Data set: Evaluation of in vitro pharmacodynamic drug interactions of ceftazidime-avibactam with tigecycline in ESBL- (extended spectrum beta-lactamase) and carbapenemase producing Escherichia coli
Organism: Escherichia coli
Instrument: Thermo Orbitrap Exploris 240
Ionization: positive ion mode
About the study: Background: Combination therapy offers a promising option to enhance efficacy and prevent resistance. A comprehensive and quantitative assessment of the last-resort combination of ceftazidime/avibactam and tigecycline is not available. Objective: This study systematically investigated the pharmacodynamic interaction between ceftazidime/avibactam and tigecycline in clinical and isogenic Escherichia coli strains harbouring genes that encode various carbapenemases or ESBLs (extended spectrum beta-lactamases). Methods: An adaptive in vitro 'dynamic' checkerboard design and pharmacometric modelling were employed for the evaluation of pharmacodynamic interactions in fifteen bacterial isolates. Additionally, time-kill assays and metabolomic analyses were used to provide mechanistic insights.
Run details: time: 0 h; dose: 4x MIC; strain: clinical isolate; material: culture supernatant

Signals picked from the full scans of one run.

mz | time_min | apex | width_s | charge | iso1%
388.197 | 4.95 | 7.2e5 | 7 | - | -
133.032 | 4.95 | 6.1e5 | 15 | - | -
257.174 | 4.97 | 4.1e6 | 9 | 1 | 10
598.323 | 4.97 | 1.4e6 | 11 | 1 | 35
87.093 | 4.97 | 1.3e6 | 12 | - | -
626.398 | 4.97 | 1.2e6 | 7 | 1 | 36
373.255 | 4.97 | 7.3e5 | 9 | - | -
352.163 | 4.97 | 6.1e5 | 12 | - | -
234.149 | 4.98 | 4.5e6 | 25 | 1 | 19
380.218 | 4.98 | 3.2e6 | 9 | 1 | 22
336.192 | 4.98 | 2.2e6 | 10 | 1 | 18
334.176 | 4.98 | 2.1e6 | 25 | 1 | 20
291.133 | 4.98 | 1.5e6 | 10 | - | -
374.147 | 4.98 | 1.1e6 | 8 | - | -
440.214 | 4.98 | 7.7e5 | 25 | - | -
138.115 | 4.98 | 7.0e5 | 7 | - | -
388.130 | 4.98 | 6.4e5 | 12 | - | -
447.202 | 4.98 | 6.2e5 | 6 | - | -
608.365 | 4.98 | 5.9e5 | 18 | - | -
171.113 | 5.00 | 1.1e6 | 12 | - | -
563.354 | 5.00 | 8.9e5 | 8 | - | -
409.216 | 5.00 | 6.3e5 | 18 | - | -
492.212 | 5.01 | 1.7e6 | 9 | 1 | 42
642.348 | 5.01 | 8.5e5 | 9 | - | -
143.118 | 5.01 | 7.0e5 | 10 | - | -
378.202 | 5.01 | 6.6e5 | 8 | - | -
63.540 | 5.01 | 5.6e5 | 7 | - | -
132.105 | 5.03 | 6.3e6 | 8 | - | -
255.158 | 5.03 | 5.4e6 | 13 | - | -
132.082 | 5.03 | 2.3e6 | 3 | - | -
132.123 | 5.03 | 2.2e6 | 11 | - | -
409.184 | 5.03 | 2.0e6 | 19 | 1 | 17
591.280 | 5.03 | 1.7e6 | 6 | 1 | 34
557.296 | 5.03 | 9.5e5 | 8 | 1 | 26
340.184 | 5.03 | 8.8e5 | 11 | - | -
414.234 | 5.03 | 8.5e5 | 17 | - | -
293.160 | 5.03 | 6.4e5 | 13 | - | -
186.112 | 5.03 | 5.9e5 | 19 | - | -
200.164 | 5.04 | 3.7e6 | 15 | - | -
160.108 | 5.04 | 1.1e6 | 9 | - | -
393.211 | 5.04 | 8.8e5 | 16 | - | -
367.105 | 5.04 | 8.6e5 | 8 | - | -
321.156 | 5.04 | 7.0e5 | 24 | - | -
581.337 | 5.04 | 6.9e5 | 31 | - | -
652.300 | 5.04 | 6.1e5 | 6 | - | -
132.105 | 5.06 | 5.5e6 | 4 | - | -
158.117 | 5.06 | 3.8e6 | 29 | - | -
633.359 | 5.06 | 2.7e6 | 9 | 1 | 47
132.107 | 5.06 | 2.6e6 | 5 | - | -
725.339 | 5.06 | 1.1e6 | 6 | 1 | 24
599.375 | 5.06 | 9.2e5 | 15 | - | -
624.382 | 5.07 | 2.5e6 | 8 | - | -
254.153 | 5.07 | 2.4e6 | 12 | - | -
254.154 | 5.07 | 1.8e6 | 11 | - | -
254.172 | 5.07 | 1.1e6 | 6 | - | -
90.055 | 5.09 | 3.3e6 | 36 | - | -
195.113 | 5.09 | 2.4e6 | 13 | - | -
281.098 | 5.09 | 1.0e6 | 11 | - | -
582.295 | 5.11 | 8.9e5 | 13 | 1 | 45
74.060 | 5.12 | 1.3e6 | 7 | - | -
330.202 | 5.12 | 7.7e5 | 22 | - | -
302.207 | 5.14 | 1.7e6 | 14 | 1 | 21
390.169 | 5.14 | 1.6e6 | 13 | 1 | 26
371.240 | 5.17 | 2.2e6 | 12 | 1 | 22
428.250 | 5.17 | 1.4e6 | 13 | 1 | 24
397.255 | 5.17 | 1.0e6 | 9 | - | -
322.176 | 5.17 | 8.0e5 | 7 | - | -
84.081 | 5.17 | 7.7e5 | 7 | - | -
90.055 | 5.18 | 3.5e6 | 6 | - | -
74.060 | 5.18 | 1.3e6 | 6 | - | -
458.228 | 5.18 | 9.3e5 | 8 | 1 | 33
299.233 | 5.18 | 9.3e5 | 43 | 1 | 25
132.080 | 5.18 | 6.1e5 | 6 | - | -
646.391 | 5.20 | 1.4e6 | 7 | 1 | 36
440.250 | 5.20 | 1.2e6 | 14 | 1 | 23
154.086 | 5.20 | 7.4e5 | 88 | - | -
166.089 | 5.20 | 6.5e5 | 7 | - | -
240.145 | 5.21 | 2.5e6 | 8 | 1 | 11
265.112 | 5.21 | 1.7e6 | 11 | - | -
181.097 | 5.21 | 8.3e5 | 15 | - | -
708.428 | 5.21 | 7.5e5 | 15 | 1 | 37
277.168 | 5.23 | 1.1e6 | 7 | 1 | 18
579.299 | 5.23 | 6.9e5 | 7 | 1 | 43
117.102 | 5.23 | 6.7e5 | 11 | - | -
595.326 | 5.25 | 6.3e6 | 7 | 1 | 28
686.423 | 5.25 | 2.1e6 | 7 | 1 | 50
342.146 | 5.25 | 1.8e6 | 8 | 1 | 23
259.144 | 5.25 | 1.7e6 | 10 | - | -
548.311 | 5.25 | 1.5e6 | 10 | - | -
635.375 | 5.25 | 1.5e6 | 7 | 1 | 34
625.337 | 5.25 | 1.1e6 | 7 | 1 | 31
679.368 | 5.25 | 5.7e5 | 8 | - | -
593.365 | 5.26 | 3.8e6 | 9 | 1 | 33
358.120 | 5.26 | 2.9e6 | 8 | 1 | 15
217.137 | 5.26 | 2.3e6 | 10 | 1 | 16
649.391 | 5.26 | 1.0e6 | 9 | 1 | 49
277.085 | 5.26 | 8.8e5 | 21 | - | -
639.319 | 5.26 | 7.6e5 | 7 | 1 | 42
245.132 | 5.28 | 1.9e6 | 10 | 1 | 15
458.206 | 5.28 | 6.9e5 | 10 | - | -
545.311 | 5.28 | 6.0e5 | 9 | - | -
481.265 | 5.29 | 3.9e6 | 8 | 1 | 25
525.302 | 5.29 | 1.6e6 | 21 | 1 | 32
534.295 | 5.29 | 1.6e6 | 7 | 1 | 22
547.327 | 5.29 | 1.5e6 | 9 | 1 | 27
637.358 | 5.29 | 1.1e6 | 8 | 1 | 38
256.097 | 5.29 | 8.2e5 | 10 | - | -
132.123 | 5.29 | 7.4e5 | 8 | - | -
398.168 | 5.29 | 6.1e5 | 10 | - | -
449.216 | 5.31 | 1.9e6 | 19 | 1 | 26
316.186 | 5.31 | 5.7e5 | 22 | - | -
90.055 | 5.32 | 3.6e6 | 18 | 1 | 5
84.081 | 5.32 | 1.4e6 | 9 | - | -
366.202 | 5.32 | 1.0e6 | 21 | 1 | 35
625.391 | 5.32 | 9.2e5 | 15 | 1 | 37
636.407 | 5.32 | 8.0e5 | 8 | - | -
562.290 | 5.32 | 6.5e5 | 11 | - | -
187.108 | 5.34 | 4.0e6 | 6 | - | -
144.102 | 5.34 | 1.8e6 | 14 | - | -
227.139 | 5.34 | 1.4e6 | 29 | - | -
218.151 | 5.35 | 1.1e6 | 9 | - | -
171.149 | 5.35 | 9.8e5 | 10 | - | -
69.070 | 5.37 | 4.3e6 | 9 | - | -
382.245 | 5.37 | 3.6e6 | 17 | 1 | 20
213.123 | 5.37 | 2.7e6 | 21 | - | -
424.207 | 5.37 | 1.5e6 | 7 | 1 | 21
72.079 | 5.37 | 9.4e5 | 18 | - | -
356.218 | 5.37 | 8.8e5 | 8 | - | -
588.359 | 5.37 | 8.6e5 | 17 | - | -
430.274 | 5.37 | 5.8e5 | 26 | - | -
115.086 | 5.39 | 2.0e6 | 12 | - | -
691.422 | 5.39 | 1.3e6 | 11 | 1 | 32
293.113 | 5.39 | 9.7e5 | 9 | - | -
610.307 | 5.39 | 7.9e5 | 6 | - | -
412.184 | 5.39 | 6.8e5 | 19 | - | -
433.242 | 5.39 | 6.5e5 | 19 | - | -
228.177 | 5.39 | 6.2e5 | 11 | - | -
313.195 | 5.40 | 2.3e6 | 15 | - | -
182.092 | 5.40 | 1.2e6 | 6 | - | -
228.162 | 5.40 | 1.0e6 | 19 | - | -
132.123 | 5.40 | 9.4e5 | 12 | - | -
638.423 | 5.42 | 2.2e6 | 10 | 1 | 45
601.391 | 5.42 | 1.3e6 | 8 | 1 | 42
197.128 | 5.42 | 9.2e5 | 16 | - | -
87.093 | 5.42 | 7.0e5 | 15 | - | -
318.213 | 5.42 | 6.4e5 | 7 | - | -
211.144 | 5.43 | 4.7e6 | 9 | 1 | 13
546.349 | 5.43 | 3.7e6 | 14 | 1 | 27
629.386 | 5.43 | 2.1e6 | 9 | 1 | 31
300.191 | 5.43 | 1.3e6 | 14 | 1 | 16
229.167 | 5.43 | 1.0e6 | 10 | - | -
257.161 | 5.43 | 9.6e5 | 9 | - | -
618.324 | 5.43 | 8.9e5 | 9 | 1 | 43
74.060 | 5.43 | 6.6e5 | 17 | - | -
559.381 | 5.43 | 5.7e5 | 7 | - | -
340.184 | 5.45 | 6.5e6 | 8 | 1 | 19
657.378 | 5.45 | 5.7e6 | 6 | 1 | 27
479.297 | 5.45 | 5.5e6 | 16 | 1 | 28
178.086 | 5.45 | 2.7e6 | 15 | 1 | 13
173.128 | 5.45 | 2.6e6 | 15 | 1 | 12
86.094 | 5.45 | 1.7e6 | 10 | - | -
182.092 | 5.45 | 1.5e6 | 5 | - | -
577.337 | 5.45 | 1.4e6 | 7 | - | -
319.199 | 5.45 | 1.1e6 | 11 | - | -
642.417 | 5.45 | 7.7e5 | 5 | - | -
86.085 | 5.45 | 6.7e5 | 15 | - | -
603.370 | 5.45 | 6.2e5 | 11 | - | -
69.070 | 5.46 | 6.1e6 | 8 | 1 | 6
92.110 | 5.46 | 4.2e6 | 17 | - | -
209.103 | 5.46 | 2.9e6 | 24 | 1 | 13
673.352 | 5.46 | 2.6e6 | 6 | 1 | 31
421.160 | 5.46 | 1.9e6 | 8 | 1 | 23
275.207 | 5.46 | 1.2e6 | 17 | - | -
295.176 | 5.46 | 1.0e6 | 45 | - | -
228.418 | 5.46 | 6.3e5 | 20 | - | -
738.354 | 5.46 | 5.9e5 | 6 | - | -
132.105 | 5.48 | 3.4e6 | 6 | - | -
437.237 | 5.48 | 1.2e6 | 10 | 1 | 28
132.082 | 5.48 | 1.1e6 | 7 | - | -
667.368 | 5.48 | 1.1e6 | 9 | 1 | 48
552.254 | 5.48 | 6.3e5 | 8 | - | -
164.070 | 5.49 | 4.3e6 | 13 | - | -
453.211 | 5.49 | 2.2e6 | 9 | 1 | 27
634.344 | 5.49 | 1.4e6 | 11 | 1 | 32
677.407 | 5.49 | 1.3e6 | 9 | 1 | 30
297.155 | 5.49 | 7.4e5 | 24 | - | -
350.147 | 5.49 | 6.2e5 | 9 | - | -
132.108 | 5.49 | 5.8e5 | 14 | - | -
70.065 | 5.51 | 2.9e6 | 11 | - | -
116.082 | 5.51 | 2.6e6 | 7 | - | -
566.321 | 5.51 | 2.1e6 | 9 | 1 | 25
612.359 | 5.51 | 1.4e6 | 15 | 1 | 40
156.042 | 5.51 | 1.1e6 | 26 | - | -
384.158 | 5.52 | 1.5e6 | 9 | 1 | 25
640.402 | 5.52 | 9.2e5 | 11 | - | -
574.344 | 5.52 | 6.2e5 | 8 | - | -
233.161 | 5.54 | 3.6e6 | 6 | 1 | 9
221.092 | 5.54 | 6.5e5 | 13 | - | -
585.360 | 5.54 | 6.2e5 | 12 | 1 | 39
429.270 | 5.55 | 2.3e6 | 23 | - | -
